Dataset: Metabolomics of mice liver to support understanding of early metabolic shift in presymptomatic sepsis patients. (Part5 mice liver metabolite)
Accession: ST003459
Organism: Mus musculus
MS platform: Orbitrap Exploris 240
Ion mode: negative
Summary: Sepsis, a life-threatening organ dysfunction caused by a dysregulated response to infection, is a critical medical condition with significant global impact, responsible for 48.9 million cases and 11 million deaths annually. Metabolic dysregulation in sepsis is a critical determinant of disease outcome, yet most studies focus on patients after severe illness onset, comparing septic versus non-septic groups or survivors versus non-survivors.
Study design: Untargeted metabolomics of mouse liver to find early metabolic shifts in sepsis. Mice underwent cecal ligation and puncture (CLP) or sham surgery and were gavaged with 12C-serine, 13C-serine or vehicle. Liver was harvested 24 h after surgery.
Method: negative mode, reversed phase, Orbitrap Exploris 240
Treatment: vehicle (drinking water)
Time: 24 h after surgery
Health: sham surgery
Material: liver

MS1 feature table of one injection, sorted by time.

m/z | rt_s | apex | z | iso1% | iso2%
482.143 | 331 | 4.7e4 | - | - | -
361.071 | 331 | 4.7e4 | - | - | -
493.994 | 331 | 4.1e4 | - | - | -
367.027 | 331 | 4.0e4 | - | - | -
334.097 | 331 | 4.0e4 | - | - | -
189.940 | 331 | 3.5e4 | - | - | -
199.007 | 331 | 3.4e4 | - | - | -
392.146 | 331 | 3.3e4 | - | - | -
685.285 | 331 | 2.1e5 | - | - | -
513.162 | 331 | 2.1e5 | - | - | -
321.001 | 331 | 2.0e5 | - | - | -
326.060 | 331 | 1.9e5 | - | - | -
279.057 | 331 | 1.8e5 | - | - | -
359.055 | 331 | 1.7e5 | - | - | -
376.011 | 331 | 1.7e5 | - | - | -
331.030 | 331 | 1.4e5 | - | - | -
316.038 | 331 | 1.3e5 | - | - | -
304.079 | 331 | 1.2e5 | - | - | -
390.149 | 331 | 1.1e5 | - | - | -
375.977 | 331 | 1.1e5 | - | - | -
457.146 | 331 | 1.1e5 | - | - | -
591.107 | 331 | 1.0e5 | - | - | -
335.042 | 331 | 1.0e5 | - | - | -
240.109 | 331 | 1.0e5 | - | - | -
171.116 | 331 | 9.1e4 | - | - | -
557.154 | 331 | 8.2e4 | - | - | -
262.018 | 331 | 8.1e4 | - | - | -
325.014 | 331 | 8.0e4 | - | - | -
301.989 | 331 | 8.0e4 | - | - | -
113.989 | 331 | 7.6e4 | - | - | -
305.989 | 331 | 7.1e4 | - | - | -
375.003 | 331 | 7.1e4 | - | - | -
316.057 | 331 | 6.7e4 | - | - | -
322.998 | 331 | 6.3e4 | - | - | -
309.983 | 331 | 6.2e4 | - | - | -
186.934 | 331 | 5.8e4 | - | - | -
433.133 | 331 | 5.6e4 | - | - | -
272.047 | 331 | 5.5e4 | - | - | -
316.018 | 331 | 5.2e4 | - | - | -
306.028 | 331 | 5.1e4 | - | - | -
503.101 | 331 | 5.0e4 | - | - | -
378.007 | 331 | 4.8e4 | - | - | -
290.057 | 331 | 4.7e4 | - | - | -
531.970 | 331 | 4.5e4 | - | - | -
453.954 | 331 | 3.7e4 | - | - | -
386.005 | 332 | 1.4e5 | - | - | -
349.868 | 332 | 1.1e5 | - | - | -
357.225 | 332 | 7.9e4 | - | - | -
365.948 | 332 | 6.2e4 | - | - | -
320.173 | 333 | 1.1e5 | - | - | -
550.111 | 333 | 1.8e5 | - | - | -
504.106 | 333 | 9.2e4 | - | - | -
143.935 | 333 | 9.2e4 | - | - | -
435.112 | 333 | 7.9e4 | - | - | -
426.072 | 334 | 2.2e5 | - | - | -
254.976 | 334 | 2.0e5 | - | - | -
312.951 | 334 | 1.9e5 | - | - | -
497.062 | 334 | 1.9e5 | - | - | -
367.961 | 334 | 1.6e5 | - | - | -
354.999 | 334 | 1.5e5 | - | - | -
318.010 | 334 | 1.5e5 | - | - | -
455.932 | 334 | 1.4e5 | - | - | -
420.035 | 334 | 1.4e5 | - | - | -
377.989 | 334 | 1.3e5 | - | - | -
147.045 | 334 | 1.2e5 | - | - | -
322.980 | 334 | 1.0e5 | - | - | -
306.999 | 334 | 9.7e4 | - | - | -
351.005 | 334 | 9.4e4 | - | - | -
280.041 | 334 | 9.1e4 | - | - | -
297.939 | 334 | 8.5e4 | - | - | -
316.964 | 334 | 8.1e4 | - | - | -
253.968 | 334 | 8.1e4 | - | - | -
326.992 | 334 | 7.9e4 | - | - | -
117.056 | 334 | 7.7e4 | - | - | -
369.958 | 334 | 6.8e4 | - | - | -
232.059 | 334 | 6.5e4 | - | - | -
421.927 | 334 | 6.4e4 | - | - | -
301.933 | 334 | 5.7e4 | - | - | -
314.948 | 334 | 5.7e4 | - | - | -
256.973 | 334 | 5.6e4 | - | - | -
246.994 | 334 | 5.4e4 | - | - | -
297.978 | 334 | 4.9e4 | - | - | -
293.938 | 334 | 4.7e4 | - | - | -
307.967 | 334 | 4.5e4 | - | - | -
294.030 | 334 | 4.3e4 | - | - | -
308.007 | 334 | 4.3e4 | - | - | -
263.996 | 334 | 4.0e4 | - | - | -
358.976 | 334 | 4.0e4 | - | - | -
457.933 | 334 | 4.0e4 | - | - | -
353.020 | 334 | 3.6e4 | - | - | -
376.981 | 335 | 1.7e5 | - | - | -
288.937 | 335 | 1.4e5 | - | - | -
290.934 | 335 | 9.7e4 | - | - | -
300.963 | 335 | 8.6e4 | - | - | -
422.987 | 335 | 8.1e4 | - | - | -
321.972 | 335 | 7.6e4 | - | - | -
366.953 | 335 | 7.6e4 | - | - | -
630.866 | 335 | 7.4e4 | - | - | -
324.913 | 335 | 6.9e4 | - | - | -
158.908 | 335 | 6.8e4 | - | - | -
426.930 | 335 | 5.8e4 | - | - | -
326.911 | 335 | 5.5e4 | - | - | -
523.920 | 335 | 3.9e4 | - | - | -
311.943 | 335 | 3.9e4 | - | - | -
392.035 | 335 | 1.6e5 | - | - | -
256.955 | 335 | 1.4e5 | - | - | -
382.006 | 335 | 1.1e5 | - | - | -
228.960 | 335 | 4.4e4 | - | - | -
164.836 | 336 | 1.9e5 | - | - | -
172.830 | 336 | 9.9e4 | - | - | -
134.988 | 336 | 9.5e4 | - | - | -
141.868 | 336 | 5.9e4 | - | - | -
210.950 | 336 | 5.4e4 | - | - | -
170.833 | 337 | 1.6e5 | - | - | -
168.836 | 337 | 1.2e5 | - | - | -
286.177 | 337 | 5.3e4 | - | - | -
141.913 | 337 | 3.8e4 | - | - | -
197.902 | 337 | 2.2e5 | - | - | -
304.097 | 337 | 1.7e5 | - | - | -
357.089 | 337 | 1.5e5 | - | - | -
258.146 | 337 | 7.9e4 | - | - | -
153.913 | 337 | 5.5e4 | - | - | -
259.816 | 337 | 4.5e4 | - | - | -
201.124 | 338 | 1.2e5 | - | - | -
216.981 | 338 | 4.6e4 | - | - | -
293.114 | 339 | 2.0e5 | - | - | -
255.822 | 340 | 1.0e5 | - | - | -
257.819 | 340 | 1.0e5 | - | - | -
267.073 | 340 | 7.0e4 | - | - | -
187.109 | 341 | 8.9e4 | - | - | -
316.036 | 341 | 5.3e4 | - | - | -
306.008 | 341 | 3.9e4 | - | - | -
265.851 | 342 | 7.2e4 | - | - | -
242.852 | 342 | 5.3e4 | - | - | -
161.850 | 343 | 2.1e5 | - | - | -
209.834 | 343 | 2.0e5 | - | - | -
197.808 | 343 | 1.4e5 | - | - | -
195.811 | 343 | 1.3e5 | - | - | -
129.867 | 343 | 1.2e5 | - | - | -
228.846 | 343 | 1.0e5 | - | - | -
293.885 | 343 | 9.6e4 | - | - | -
119.908 | 343 | 8.5e4 | - | - | -
283.856 | 343 | 8.2e4 | - | - | -
165.844 | 343 | 7.3e4 | - | - | -
123.878 | 343 | 7.1e4 | - | - | -
85.947 | 343 | 6.8e4 | - | - | -
231.135 | 343 | 6.7e4 | - | - | -
189.870 | 343 | 6.6e4 | - | - | -
122.894 | 343 | 5.7e4 | - | - | -
267.848 | 343 | 4.9e4 | - | - | -
143.884 | 343 | 4.6e4 | - | - | -
285.853 | 343 | 4.5e4 | - | - | -
157.863 | 343 | 3.4e4 | - | - | -
221.843 | 344 | 1.9e5 | - | - | -
185.875 | 344 | 4.6e4 | - | - | -
352.064 | 345 | 1.2e5 | - | - | -
187.873 | 345 | 1.0e5 | - | - | -
199.805 | 345 | 6.1e4 | - | - | -
150.876 | 345 | 3.8e4 | - | - | -
496.790 | 345 | 3.7e4 | - | - | -
338.136 | 345 | 3.3e4 | - | - | -
219.863 | 345 | 1.5e5 | - | - | -
148.879 | 345 | 1.2e5 | - | - | -
199.899 | 345 | 8.4e4 | - | - | -
213.873 | 345 | 8.4e4 | - | - | -
656.715 | 345 | 7.7e4 | 1 | 21 | -
230.843 | 345 | 6.9e4 | - | - | -
242.887 | 345 | 6.4e4 | - | - | -
265.890 | 345 | 4.3e4 | - | - | -
275.918 | 345 | 3.7e4 | - | - | -
171.879 | 345 | 3.7e4 | - | - | -
210.879 | 345 | 3.4e4 | - | - | -
203.844 | 345 | 3.3e4 | - | - | -
279.135 | 346 | 8.2e4 | - | - | -
358.198 | 347 | 6.1e4 | - | - | -
98.907 | 347 | 5.2e4 | - | - | -
272.024 | 347 | 1.4e5 | - | - | -
378.945 | 347 | 1.3e5 | - | - | -
259.130 | 347 | 1.2e5 | - | - | -
380.942 | 347 | 1.2e5 | - | - | -
288.067 | 347 | 1.1e5 | - | - | -
345.973 | 347 | 1.1e5 | - | - | -
329.998 | 347 | 9.3e4 | - | - | -
417.953 | 347 | 9.1e4 | - | - | -
286.091 | 347 | 8.7e4 | - | - | -
304.996 | 347 | 8.0e4 | - | - | -
309.997 | 347 | 7.1e4 | - | - | -
385.008 | 347 | 7.0e4 | - | - | -
365.975 | 347 | 5.9e4 | - | - | -
386.016 | 347 | 5.8e4 | - | - | -
402.980 | 347 | 5.0e4 | - | - | -
318.029 | 348 | 1.1e5 | - | - | -
269.020 | 348 | 3.4e4 | - | - | -
247.112 | 349 | 7.8e4 | - | - | -
179.981 | 349 | 3.3e4 | - | - | -
159.869 | 350 | 5.5e4 | - | - | -
143.865 | 350 | 3.7e4 | - | - | -
245.114 | 351 | 1.0e5 | - | - | -
227.104 | 351 | 5.1e4 | - | - | -
366.015 | 351 | 4.9e4 | - | - | -
346.047 | 351 | 2.0e5 | - | - | -
336.018 | 351 | 1.7e5 | - | - | -
325.989 | 351 | 1.5e5 | - | - | -
371.230 | 351 | 1.1e5 | - | - | -
223.902 | 351 | 1.0e5 | - | - | -
293.885 | 351 | 7.7e4 | - | - | -
91.912 | 351 | 7.0e4 | - | - | -
301.050 | 351 | 6.3e4 | - | - | -
119.908 | 351 | 6.1e4 | - | - | -
283.856 | 351 | 5.6e4 | - | - | -
103.920 | 351 | 3.4e4 | - | - | -
252.916 | 352 | 7.1e4 | - | - | -
163.897 | 352 | 3.4e4 | - | - | -
330.052 | 353 | 7.0e4 | - | - | -
304.130 | 353 | 4.4e4 | - | - | -
302.161 | 354 | 5.4e4 | - | - | -
174.829 | 354 | 4.6e4 | - | - | -
279.084 | 355 | 5.1e4 | - | - | -
374.172 | 356 | 1.9e5 | 1 | 19 | -
511.793 | 356 | 9.6e4 | - | - | -
311.107 | 356 | 5.2e4 | - | - | -
295.882 | 356 | 3.8e4 | - | - | -
374.078 | 357 | 7.5e4 | - | - | -
102.934 | 357 | 6.9e4 | - | - | -
226.900 | 357 | 5.8e4 | - | - | -
354.021 | 357 | 4.8e4 | - | - | -
465.787 | 358 | 7.7e4 | 1 | 43 | -
453.787 | 358 | 5.9e4 | - | - | -
611.717 | 358 | 3.8e4 | - | - | -
494.790 | 358 | 7.9e4 | - | - | -
281.112 | 358 | 5.0e4 | - | - | -
114.918 | 358 | 3.3e4 | - | - | -
130.087 | 361 | 4.3e4 | - | - | -
267.096 | 361 | 4.3e4 | - | - | -
300.193 | 362 | 1.0e5 | - | - | -
227.140 | 362 | 1.1e5 | - | - | -
158.847 | 363 | 4.2e4 | - | - | -
293.151 | 364 | 2.2e5 | - | - | -
223.840 | 364 | 4.1e4 | - | - | -
171.012 | 365 | 7.5e4 | - | - | -
148.879 | 366 | 1.3e5 | - | - | -
292.130 | 367 | 1.4e5 | - | - | -
248.904 | 367 | 1.1e5 | - | - | -
285.909 | 367 | 4.9e4 | - | - | -
136.902 | 367 | 3.5e4 | - | - | -
686.908 | 368 | 2.0e5 | 2 | 74 | -
221.093 | 368 | 1.7e5 | - | - | -
406.050 | 368 | 8.8e4 | - | - | -
315.117 | 369 | 4.1e4 | - | - | -
134.875 | 369 | 3.7e4 | - | - | -
348.005 | 369 | 2.2e5 | - | - | -
349.013 | 369 | 1.6e5 | - | - | -
271.070 | 369 | 5.8e4 | - | - | -
417.001 | 369 | 5.0e4 | - | - | -
374.078 | 370 | 1.6e5 | - | - | -
364.049 | 370 | 1.4e5 | - | - | -
354.021 | 370 | 8.4e4 | - | - | -
385.257 | 370 | 6.9e4 | - | - | -
356.018 | 370 | 5.2e4 | - | - | -
366.046 | 370 | 4.7e4 | - | - | -
240.855 | 371 | 8.1e4 | - | - | -
185.884 | 371 | 4.6e4 | - | - | -
181.051 | 371 | 4.2e4 | - | - | -
145.051 | 371 | 4.1e4 | - | - | -
243.033 | 371 | 3.4e4 | - | - | -
380.031 | 372 | 1.3e5 | - | - | -
370.002 | 372 | 1.0e5 | - | - | -
364.036 | 372 | 4.7e4 | - | - | -
189.858 | 373 | 1.2e5 | - | - | -
191.843 | 373 | 4.1e4 | - | - | -
316.801 | 373 | 7.5e4 | - | - | -
155.897 | 373 | 4.7e4 | - | - | -
231.871 | 374 | 1.1e5 | - | - | -
308.864 | 374 | 7.5e4 | - | - | -
275.880 | 374 | 6.3e4 | - | - | -
265.877 | 375 | 4.4e4 | - | - | -
214.880 | 375 | 3.4e4 | - | - | -
261.128 | 375 | 1.7e5 | - | - | -
201.889 | 377 | 1.5e5 | - | - | -
261.088 | 377 | 1.4e5 | - | - | -
123.902 | 377 | 1.3e5 | - | - | -
238.875 | 377 | 1.3e5 | - | - | -
119.908 | 377 | 1.0e5 | - | - | -
279.906 | 377 | 9.0e4 | - | - | -
230.843 | 377 | 6.6e4 | - | - | -
240.872 | 377 | 5.7e4 | - | - | -
150.876 | 377 | 4.4e4 | - | - | -
159.897 | 377 | 4.4e4 | - | - | -
142.914 | 377 | 4.2e4 | - | - | -
279.099 | 377 | 1.6e5 | - | - | -
213.915 | 377 | 1.3e5 | - | - | -
133.907 | 377 | 9.6e4 | - | - | -
303.913 | 377 | 7.3e4 | - | - | -
289.934 | 377 | 6.5e4 | - | - | -
311.943 | 378 | 7.7e4 | - | - | -
301.914 | 378 | 7.1e4 | - | - | -
273.146 | 378 | 3.9e4 | - | - | -
498.785 | 378 | 3.3e4 | - | - | -
239.903 | 379 | 1.9e5 | - | - | -
356.017 | 379 | 1.9e5 | - | - | -
329.081 | 379 | 1.4e5 | - | - | -
238.858 | 379 | 1.3e5 | - | - | -
297.143 | 379 | 9.1e4 | - | - | -
328.073 | 379 | 7.6e4 | - | - | -
331.081 | 379 | 7.4e4 | - | - | -
442.066 | 379 | 5.6e4 | - | - | -
397.068 | 379 | 4.6e4 | - | - | -
187.861 | 380 | 1.9e5 | - | - | -
153.900 | 380 | 1.3e5 | - | - | -
293.151 | 380 | 7.4e4 | - | - | -
298.835 | 380 | 4.3e4 | - | - | -
197.890 | 381 | 1.5e5 | - | - | -
290.115 | 381 | 1.1e5 | - | - | -
676.325 | 381 | 7.8e4 | 2 | 62 | -
193.839 | 381 | 4.2e4 | - | - | -
261.864 | 381 | 3.6e4 | - | - | -
165.019 | 382 | 7.0e4 | - | - | -
121.029 | 382 | 4.5e4 | - | - | -
263.140 | 383 | 2.0e5 | - | - | -
327.135 | 383 | 9.0e4 | - | - | -
250.884 | 383 | 5.4e4 | - | - | -
212.882 | 383 | 5.0e4 | - | - | -
210.867 | 383 | 5.0e4 | - | - | -
199.887 | 383 | 5.0e4 | - | - | -
136.872 | 383 | 4.4e4 | - | - | -
340.836 | 383 | 3.3e4 | - | - | -
224.895 | 384 | 1.1e5 | - | - | -
203.886 | 384 | 9.7e4 | - | - | -
228.846 | 384 | 8.4e4 | - | - | -
214.867 | 384 | 3.9e4 | - | - | -
304.130 | 385 | 1.2e5 | - | - | -
157.899 | 385 | 7.5e4 | - | - | -
233.861 | 386 | 9.7e4 | - | - | -
358.950 | 387 | 9.0e4 | - | - | -
322.974 | 387 | 8.1e4 | - | - | -
134.061 | 387 | 5.4e4 | - | - | -
158.082 | 387 | 5.3e4 | - | - | -
157.872 | 387 | 1.9e5 | - | - | -
369.009 | 387 | 1.7e5 | - | - | -
321.007 | 387 | 1.7e5 | - | - | -
331.036 | 387 | 1.6e5 | - | - | -
213.964 | 387 | 1.3e5 | - | - | -
210.885 | 387 | 6.1e4 | - | - | -
92.920 | 388 | 1.0e5 | - | - | -
174.865 | 388 | 4.7e4 | - | - | -
206.855 | 388 | 4.2e4 | - | - | -
185.845 | 389 | 2.0e5 | - | - | -
280.004 | 389 | 3.3e4 | - | - | -
248.887 | 389 | 1.5e5 | - | - | -
269.975 | 389 | 6.6e4 | - | - | -
187.842 | 389 | 4.3e4 | - | - | -
760.903 | 390 | 7.9e4 | - | - | -
94.917 | 390 | 3.4e4 | - | - | -
271.166 | 391 | 5.7e4 | - | - | -
626.389 | 391 | 5.3e4 | - | - | -
388.005 | 391 | 1.4e5 | - | - | -
331.128 | 391 | 6.9e4 | - | - | -
257.049 | 391 | 5.1e4 | - | - | -
331.939 | 392 | 1.1e5 | - | - | -
321.911 | 392 | 1.1e5 | - | - | -
295.112 | 392 | 8.8e4 | - | - | -
137.024 | 392 | 8.3e4 | - | - | -
341.968 | 392 | 8.1e4 | - | - | -
323.907 | 392 | 6.3e4 | - | - | -
358.198 | 392 | 5.7e4 | - | - | -
311.882 | 392 | 5.3e4 | - | - | -
193.877 | 393 | 2.0e5 | - | - | -
343.198 | 393 | 4.7e4 | - | - | -
781.418 | 393 | 4.4e4 | 2 | 66 | -
779.388 | 394 | 8.3e4 | 2 | 89 | -
302.151 | 395 | 1.3e5 | - | - | -
270.971 | 395 | 5.6e4 | - | - | -
327.135 | 395 | 2.0e5 | - | - | -
133.907 | 395 | 5.8e4 | - | - | -
316.188 | 395 | 5.8e4 | - | - | -
368.036 | 396 | 1.8e5 | - | - | -
370.033 | 396 | 1.2e5 | - | - | -
311.159 | 396 | 7.3e4 | - | - | -
343.096 | 396 | 7.2e4 | - | - | -
634.332 | 396 | 7.0e4 | - | - | -
300.193 | 396 | 6.1e4 | - | - | -
366.146 | 397 | 9.0e4 | - | - | -
204.897 | 397 | 6.2e4 | - | - | -
149.887 | 397 | 1.5e5 | - | - | -
318.798 | 397 | 5.0e4 | - | - | -
399.273 | 397 | 5.0e4 | - | - | -
303.926 | 398 | 3.4e4 | - | - | -
235.858 | 399 | 6.7e4 | - | - | -
375.131 | 399 | 4.4e4 | - | - | -
178.904 | 399 | 3.8e4 | - | - | -
326.208 | 399 | 4.4e4 | - | - | -
159.066 | 399 | 4.3e4 | - | - | -
344.183 | 400 | 4.7e4 | - | - | -
226.892 | 400 | 3.4e4 | - | - | -
245.887 | 401 | 5.4e4 | - | - | -
368.036 | 401 | 1.5e5 | - | - | -
243.890 | 401 | 1.4e5 | - | - | -
138.907 | 401 | 1.4e5 | - | - | -
358.198 | 401 | 1.2e5 | - | - | -
343.096 | 401 | 8.8e4 | - | - | -
